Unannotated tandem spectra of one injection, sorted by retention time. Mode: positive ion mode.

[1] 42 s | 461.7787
Intense [40-100%]:
140.0682, 169.9858
Moderate [10-40%]:
112.8960, 156.0421
Faint [0-10%]:
80.9484, 96.9221, 114.8934, 120.0034, 135.9772, 141.0717, 166.0838, 182.0578, 185.9597, 227.9439, 257.1472, 285.9044, 319.1266, 345.1422

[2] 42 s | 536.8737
Intense [40-100%]:
140.0681, 156.0421
Moderate [10-40%]:
112.8959, 166.0838, 169.9857, 185.9597
Faint [0-10%]:
96.9221, 114.8932, 120.0033, 135.9768, 141.0716, 157.0456, 158.0399, 182.0578, 187.9568, 300.9873, 302.9631, 331.9757

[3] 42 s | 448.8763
Intense [40-100%]:
140.0681, 156.0420, 169.9857, 185.9598
Moderate [10-40%]:
80.9484, 96.9222, 120.0033, 166.0838, 332.9559
Faint [0-10%]:
59.0611, 98.9193, 112.8960, 182.0577, 184.9798, 201.9339, 257.1468, 316.9824, 331.9760

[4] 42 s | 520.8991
Intense [40-100%]:
140.0681
Moderate [10-40%]:
112.8959, 156.0421, 169.9857
Faint [0-10%]:
96.9221, 114.8933, 120.0033, 141.0716, 166.0838, 182.0577, 185.9597, 257.1470, 316.9826

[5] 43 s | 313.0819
Intense [40-100%]:
80.9484, 140.0681, 166.0838
Moderate [10-40%]:
120.0034, 196.8678
Faint [0-10%]:
82.9454, 96.9221, 98.9194, 112.8960, 135.9771, 138.9064, 156.0422, 164.9204, 167.0875, 169.9859, 185.9600, 252.9814, 254.9785

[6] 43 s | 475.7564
Intense [40-100%]:
140.0681, 156.0421, 166.0838, 169.9857, 185.9598
Moderate [10-40%]:
96.9221, 112.8959, 120.0034, 135.9770, 180.8943, 182.0577, 300.9875
Faint [0-10%]:
80.9484, 114.8933, 164.9202, 201.9340, 243.9181, 302.9640

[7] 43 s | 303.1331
Intense [40-100%]:
80.9483, 120.0033, 140.0680, 156.0420, 166.0837, 185.9600
Moderate [10-40%]:
112.8959, 160.1331, 169.9856, 184.9796, 187.9568
Faint [0-10%]:
82.9454, 96.9221, 98.9193, 114.8932, 186.0610, 204.0715, 245.0052

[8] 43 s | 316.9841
Intense [40-100%]:
169.9858
Moderate [10-40%]:
140.0682, 185.9602
Faint [0-10%]:
80.9484, 82.9455, 96.9222, 112.8960, 141.0718, 144.1019, 201.9342

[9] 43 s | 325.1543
Intense [40-100%]:
120.0034, 140.0682, 169.9858, 182.0579
Moderate [10-40%]:
80.9484, 82.9455, 112.8960
Faint [0-10%]:
96.9222, 135.9772, 141.0716, 156.0422, 183.0610, 185.9599, 257.1470, 265.0703, 266.9989

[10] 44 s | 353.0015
Intense [40-100%]:
140.0682, 169.9858
Moderate [10-40%]:
120.0034
Faint [0-10%]:
59.0612, 80.9484, 96.9222, 98.9194, 112.8959, 141.0718, 156.0421, 164.9205, 166.0839, 185.9603, 295.1083

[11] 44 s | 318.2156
Intense [40-100%]:
144.1019
Moderate [10-40%]:
140.0682, 175.1189
Faint [0-10%]:
96.9222, 112.8959, 145.1053, 156.0420, 169.9857, 201.9342

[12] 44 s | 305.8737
Intense [40-100%]:
120.0034, 140.0682, 169.9858, 185.9602
Moderate [10-40%]:
80.9484, 82.9454, 112.8960, 114.8933, 118.0865, 156.0421, 158.0400, 166.0839, 174.0387, 180.8944, 187.9570, 189.1347
Faint [0-10%]:
96.9222, 164.9206

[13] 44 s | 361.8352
Intense [40-100%]:
140.0681, 156.0420, 169.9857, 185.9599
Moderate [10-40%]:
80.9483, 96.9222, 112.8960, 120.0034, 166.0838, 187.9570
Faint [0-10%]:
98.9193, 114.8932, 135.9771, 141.0718, 157.0456, 164.9203, 214.0060, 302.9642

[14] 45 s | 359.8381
Intense [40-100%]:
140.0682, 169.9858, 185.9600
Moderate [10-40%]:
96.9222, 112.8960, 120.0034, 156.0421, 166.0839
Faint [0-10%]:
80.9484, 135.9771, 144.1020, 145.1055, 153.9910, 164.9207, 182.0578, 214.0059, 219.0828, 300.9875

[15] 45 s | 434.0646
Intense [40-100%]:
140.0682
Moderate [10-40%]:
156.0421, 166.0839, 169.9858, 185.9599
Faint [0-10%]:
96.9222, 112.8960, 120.0033, 141.0718, 144.1019, 182.0579, 201.9342, 219.0827, 316.9833

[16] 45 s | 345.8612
Intense [40-100%]:
140.0681
Moderate [10-40%]:
156.0421, 169.9857
Faint [0-10%]:
96.9221, 120.0034, 141.0717, 144.1018

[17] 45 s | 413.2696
Intense [40-100%]:
140.0681
Moderate [10-40%]:
120.0034, 156.0420, 166.0838, 169.9857, 185.9599, 219.0827, 301.1407, 413.2660
Faint [0-10%]:
141.0717, 150.0135, 180.8944, 182.0577, 189.0157, 235.0571

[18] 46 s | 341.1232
Intense [40-100%]:
140.0681, 166.0838, 185.9599, 283.1626
Moderate [10-40%]:
120.0034, 135.9771, 156.0421, 169.9857, 225.2073
Faint [0-10%]:
84.0813, 96.9222, 112.8961, 134.0188, 141.0718, 150.0135, 167.0874, 194.0219, 298.1608

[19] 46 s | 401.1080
Intense [40-100%]:
127.0325, 140.0681, 168.0767, 202.0643, 401.1056
Moderate [10-40%]:
120.0033, 135.9771, 156.0421, 156.0588, 166.0838, 169.9857, 170.0923, 185.9598, 201.0566, 219.0827, 234.0363
Faint [0-10%]:
153.9906, 283.1624

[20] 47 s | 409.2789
Intense [40-100%]:
118.0864, 140.0681
Moderate [10-40%]:
120.0033, 156.0420, 166.0838, 169.9857, 175.1189, 185.9599, 219.0826, 235.0567
Faint [0-10%]:
135.9771, 141.0718, 164.9204, 182.0577, 201.9340, 203.9315, 262.9979, 292.1975

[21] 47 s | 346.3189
Intense [40-100%]:
140.0681, 144.1018
Moderate [10-40%]:
129.1387, 156.0421, 200.0406, 203.2230
Faint [0-10%]:
120.0034, 141.0717, 169.9857, 214.0061, 216.0145, 271.0645

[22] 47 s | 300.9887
Intense [40-100%]:
169.9856, 240.2319
Moderate [10-40%]:
156.0420, 158.0399, 182.0577, 183.0612, 184.0555
Faint [0-10%]:
140.0681, 144.1018, 153.9908, 157.0458, 158.1174, 166.0838, 169.9653, 185.9599, 192.0241

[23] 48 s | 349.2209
Intense [40-100%]:
175.1189, 232.1398
Moderate [10-40%]:
118.0864, 185.9598, 201.9340, 219.0828
Faint [0-10%]:
70.0655, 120.0033, 135.9771, 140.0680, 156.0420, 166.0838, 180.8946, 184.9793, 215.1138, 233.1423

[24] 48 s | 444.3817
Intense [40-100%]:
140.0681, 144.1019, 240.2321
Moderate [10-40%]:
156.0421, 166.0838, 169.9857, 219.0827, 246.0282, 271.0640, 301.2848
Faint [0-10%]:
70.0657, 120.0034, 150.0137, 171.9810, 182.0579, 185.9602, 235.0567, 241.2350

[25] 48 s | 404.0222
Intense [40-100%]:
140.0681, 169.9857
Moderate [10-40%]:
127.0325, 129.0282, 156.0421, 166.0839, 168.0767, 214.0059, 219.0825, 229.9801, 257.1469, 278.9930
Faint [0-10%]:
200.0401, 202.0644, 235.0568, 236.0323, 271.0638, 294.9922

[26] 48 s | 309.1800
Intense [40-100%]:
166.0838
Moderate [10-40%]:
118.0864, 140.0681
Faint [0-10%]:
167.0874, 169.9858, 191.1138, 309.1781

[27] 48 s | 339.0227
Intense [40-100%]:
169.9857, 192.0241
Moderate [10-40%]:
140.0681, 175.1189, 191.0766, 229.9799
Faint [0-10%]:
166.0838, 174.0135, 174.9978, 184.9797, 214.0060, 219.0827, 321.0538

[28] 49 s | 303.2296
Intense [40-100%]:
156.0420, 160.1331, 166.0838, 184.9796
Moderate [10-40%]:
140.0681, 169.9857, 171.9809, 178.0585, 241.2354
Faint [0-10%]:
84.0812, 175.1189, 192.0240, 204.0176, 211.9330, 222.0280, 243.9796, 245.0625, 285.0178

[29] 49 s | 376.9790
Intense [40-100%]:
185.9598, 214.0061, 229.9801
Moderate [10-40%]:
140.0682, 169.9858, 184.9796, 245.9540, 376.9745
Faint [0-10%]:
70.0658, 84.0812, 86.0969, 112.0508, 129.1024, 156.0421, 171.9807, 200.0402, 201.9349, 271.0644

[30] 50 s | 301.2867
Intense [40-100%]:
169.9857, 192.0242, 240.2320
Moderate [10-40%]:
153.9908, 283.0208
Faint [0-10%]:
84.0812, 140.0681, 169.9652, 171.9889, 174.0136, 184.0558, 241.2353, 241.9812, 261.0755, 301.2847

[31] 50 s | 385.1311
Intense [40-100%]:
134.0270, 136.0617
Moderate [10-40%]:
180.8943, 229.9800, 241.1544
Faint [0-10%]:
59.0611, 70.0657, 84.0811, 86.0969, 88.0219, 110.0716, 118.0863, 129.1021, 140.0683, 156.0766, 169.9856, 250.0742, 260.0267

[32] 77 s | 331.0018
Intense [40-100%]:
98.9846
Moderate [10-40%]:
269.2668
Faint [0-10%]:
70.0658, 84.0813, 118.0865, 129.1023, 174.9921, 176.9891, 258.8771, 268.2634, 302.8665

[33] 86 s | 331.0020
Intense [40-100%]:
98.9845
Moderate [10-40%]:
269.2667
Faint [0-10%]:
174.9922, 176.9891, 258.8770, 268.2632, 270.2703, 302.8671

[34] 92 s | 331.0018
Intense [40-100%]:
98.9845
Moderate [10-40%]:
269.2666
Faint [0-10%]:
84.0812, 174.9920, 176.9890, 258.8769, 268.2631, 270.2701, 302.8669

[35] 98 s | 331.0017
Intense [40-100%]:
98.9845
Moderate [10-40%]:
269.2665
Faint [0-10%]:
174.9920, 176.9890, 258.8766, 268.2631, 270.2704, 302.8666

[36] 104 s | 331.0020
Intense [40-100%]:
98.9845
Moderate [10-40%]:
269.2666
Faint [0-10%]:
174.9920, 176.9890, 258.8772, 268.2635, 270.2697, 302.8667

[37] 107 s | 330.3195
Intense [40-100%]:
98.9845, 268.2631
Moderate [10-40%]:
269.2665
Faint [0-10%]:
174.9918, 176.9889, 258.8770, 259.8587, 302.8666

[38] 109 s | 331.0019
Intense [40-100%]:
98.9846
Moderate [10-40%]:
269.2667
Faint [0-10%]:
174.9922, 176.9891, 210.1852, 258.8769, 268.2635, 270.2698, 302.8667

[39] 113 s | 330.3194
Intense [40-100%]:
98.9845, 268.2632
Moderate [10-40%]:
269.2665
Faint [0-10%]:
174.9918, 176.9889, 210.1850, 258.8770, 259.8588, 302.8664

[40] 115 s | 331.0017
Intense [40-100%]:
98.9845
Moderate [10-40%]:
269.2666
Faint [0-10%]:
174.9920, 176.9888, 210.1850, 258.8767, 268.2634, 270.2698, 302.8667

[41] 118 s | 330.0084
Intense [40-100%]:
98.9845, 268.2632
Moderate [10-40%]:
269.2664
Faint [0-10%]:
174.9920, 176.9889

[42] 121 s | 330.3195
Intense [40-100%]:
98.9846, 268.2632, 269.2666
Faint [0-10%]:
174.9919, 176.9890, 210.1852, 258.8771, 259.8592, 302.8665

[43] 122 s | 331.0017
Intense [40-100%]:
98.9845
Moderate [10-40%]:
269.2665
Faint [0-10%]:
174.9920, 176.9890, 210.1850, 258.8766, 268.2632, 270.2695, 302.8666

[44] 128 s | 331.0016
Intense [40-100%]:
98.9846
Moderate [10-40%]:
269.2667
Faint [0-10%]:
174.9923, 176.9891, 210.1850, 258.8771, 268.2633, 270.2702, 302.8667

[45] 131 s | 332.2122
Intense [40-100%]:
98.9846, 332.2123
Moderate [10-40%]:
210.1852, 261.8560, 270.2698, 304.8648
Faint [0-10%]:
70.0657, 100.9887, 176.9895, 211.1878, 235.8783, 251.9634, 260.8749, 264.8792, 268.1723, 269.2675, 286.1833, 314.1781

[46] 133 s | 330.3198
Intense [40-100%]:
98.9845, 268.2633, 269.2666
Faint [0-10%]:
174.9920, 176.9891, 210.1850, 258.8768, 302.8669

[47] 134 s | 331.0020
Intense [40-100%]:
98.9845
Moderate [10-40%]:
269.2666
Faint [0-10%]:
174.9921, 176.9891, 210.1852, 258.8770, 268.2636, 270.2698, 302.8669

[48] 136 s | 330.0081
Intense [40-100%]:
98.9846, 268.2633
Moderate [10-40%]:
269.2667
Faint [0-10%]:
174.9920, 176.9891

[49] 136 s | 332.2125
Intense [40-100%]:
98.9845, 332.2122
Moderate [10-40%]:
210.1847, 270.2703, 304.8646
Faint [0-10%]:
67.0171, 84.0812, 176.9891, 211.1883, 251.9635, 260.8753, 261.8565, 264.8791, 268.1721, 269.2674, 286.1842, 314.1787, 322.8393

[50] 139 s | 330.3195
Intense [40-100%]:
98.9845, 268.2632, 269.2666
Faint [0-10%]:
174.9921, 176.9890, 210.1848, 258.8768, 259.8593, 302.8664

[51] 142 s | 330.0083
Intense [40-100%]:
98.9845, 268.2633
Moderate [10-40%]:
269.2666
Faint [0-10%]:
174.9920, 176.9892

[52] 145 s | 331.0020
Intense [40-100%]:
98.9845
Moderate [10-40%]:
269.2666
Faint [0-10%]:
174.9920, 176.9891, 210.1850, 258.8770, 268.2634, 270.2695, 302.8665

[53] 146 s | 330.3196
Intense [40-100%]:
98.9845, 268.2633, 269.2667
Faint [0-10%]:
174.9921, 176.9890, 258.8772, 302.8672

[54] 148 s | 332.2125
Intense [40-100%]:
98.9845, 332.2124
Moderate [10-40%]:
210.1854, 260.8743, 270.2698, 304.8639
Faint [0-10%]:
70.0657, 100.9887, 176.9893, 251.9624, 259.8774, 261.8553, 264.8806, 268.1725, 269.2664, 303.8678, 314.1779, 322.8382

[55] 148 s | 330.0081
Intense [40-100%]:
98.9846, 268.2633
Moderate [10-40%]:
269.2667
Faint [0-10%]:
174.9921, 176.9893

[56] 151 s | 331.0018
Intense [40-100%]:
98.9846
Moderate [10-40%]:
269.2666
Faint [0-10%]:
174.9920, 176.9892, 258.8768, 268.2634, 270.2701, 302.8665

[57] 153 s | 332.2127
Intense [40-100%]:
98.9846, 332.2122
Moderate [10-40%]:
210.1854, 260.8743, 270.2697, 304.8645
Faint [0-10%]:
84.0810, 100.9888, 174.9917, 176.9889, 251.9629, 259.8779, 261.8557, 264.8797, 269.2663, 322.8386

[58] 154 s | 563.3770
Intense [40-100%]:
563.3774
Faint [0-10%]:
50.9709, 70.0658, 72.0815, 86.0971, 88.0283, 127.0002, 129.1030, 147.0767, 283.9861, 391.9971, 438.3369

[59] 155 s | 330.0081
Intense [40-100%]:
98.9845, 268.2633
Moderate [10-40%]:
269.2667
Faint [0-10%]:
174.9921, 176.9891

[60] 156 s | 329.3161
Intense [40-100%]:
98.9845, 268.2632
Moderate [10-40%]:
174.9921
Faint [0-10%]:
176.9891, 269.2666

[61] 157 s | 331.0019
Intense [40-100%]:
98.9846
Moderate [10-40%]:
269.2666
Faint [0-10%]:
174.9920, 176.9890, 210.1850, 258.8770, 268.2634, 270.2697, 302.8663

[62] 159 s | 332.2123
Intense [40-100%]:
98.9846, 332.2126
Moderate [10-40%]:
210.1850, 260.8749, 270.2699, 304.8647
Faint [0-10%]:
100.9889, 176.9892, 251.9635, 261.8555, 264.8784, 268.1727, 269.2669, 286.8548, 303.8669, 322.8391

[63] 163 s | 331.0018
Intense [40-100%]:
98.9846, 269.2667
Faint [0-10%]:
174.9920, 176.9891, 258.8768, 268.2633, 270.2693, 302.8668

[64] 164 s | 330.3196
Intense [40-100%]:
98.9845, 268.2632, 269.2665
Faint [0-10%]:
174.9920, 176.9891, 258.8773, 302.8666

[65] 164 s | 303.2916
Intense [40-100%]:
241.2355
Moderate [10-40%]:
240.2321, 242.2385
Faint [0-10%]:
259.8592, 262.8741

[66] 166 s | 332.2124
Intense [40-100%]:
98.9845, 332.2123
Moderate [10-40%]:
260.8748, 270.2692, 304.8641
Faint [0-10%]:
70.0658, 84.0812, 100.9886, 176.9889, 210.0565, 210.1853, 251.9628, 261.8556, 264.8795, 269.2659, 286.8547, 303.8658, 322.8392

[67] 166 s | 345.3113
Intense [40-100%]:
284.2582
Moderate [10-40%]:
276.8693
Faint [0-10%]:
66.8924, 70.0656, 84.0812, 86.0970, 129.1031, 229.1050, 255.1563, 266.2470, 283.2458, 285.2612, 287.1457, 345.3094

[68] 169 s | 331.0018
Intense [40-100%]:
98.9846, 269.2668
Faint [0-10%]:
174.9922, 176.9891, 258.8772, 268.2634, 270.2698, 302.8672

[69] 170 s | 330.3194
Intense [40-100%]:
98.9846, 268.2635, 269.2668
Faint [0-10%]:
174.9922, 176.9892, 258.8770, 302.8669

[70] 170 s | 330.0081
Intense [40-100%]:
98.9846, 268.2634
Moderate [10-40%]:
269.2668
Faint [0-10%]:
174.9920, 176.9890

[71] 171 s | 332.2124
Intense [40-100%]:
98.9846, 332.2126
Moderate [10-40%]:
260.8747, 270.2695, 304.8647
Faint [0-10%]:
84.0811, 176.9894, 210.1852, 251.9626, 261.8571, 264.8793, 268.1743, 269.2668, 286.8558, 303.8670, 322.8391

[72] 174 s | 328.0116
Intense [40-100%]:
98.9846
Moderate [10-40%]:
174.9922, 268.2633

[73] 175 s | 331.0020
Intense [40-100%]:
98.9846, 269.2667
Faint [0-10%]:
174.9921, 176.9890, 258.8773, 268.2633, 270.2696, 302.8668

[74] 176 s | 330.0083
Intense [40-100%]:
98.9846, 268.2634
Moderate [10-40%]:
269.2667
Faint [0-10%]:
174.9922, 176.9890

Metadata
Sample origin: Vulcanidas insolatus
MS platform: Q Exactive
Preparation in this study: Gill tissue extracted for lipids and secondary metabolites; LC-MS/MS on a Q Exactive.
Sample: material: gill tissue
Dataset: Bathymodiolus comp
Repository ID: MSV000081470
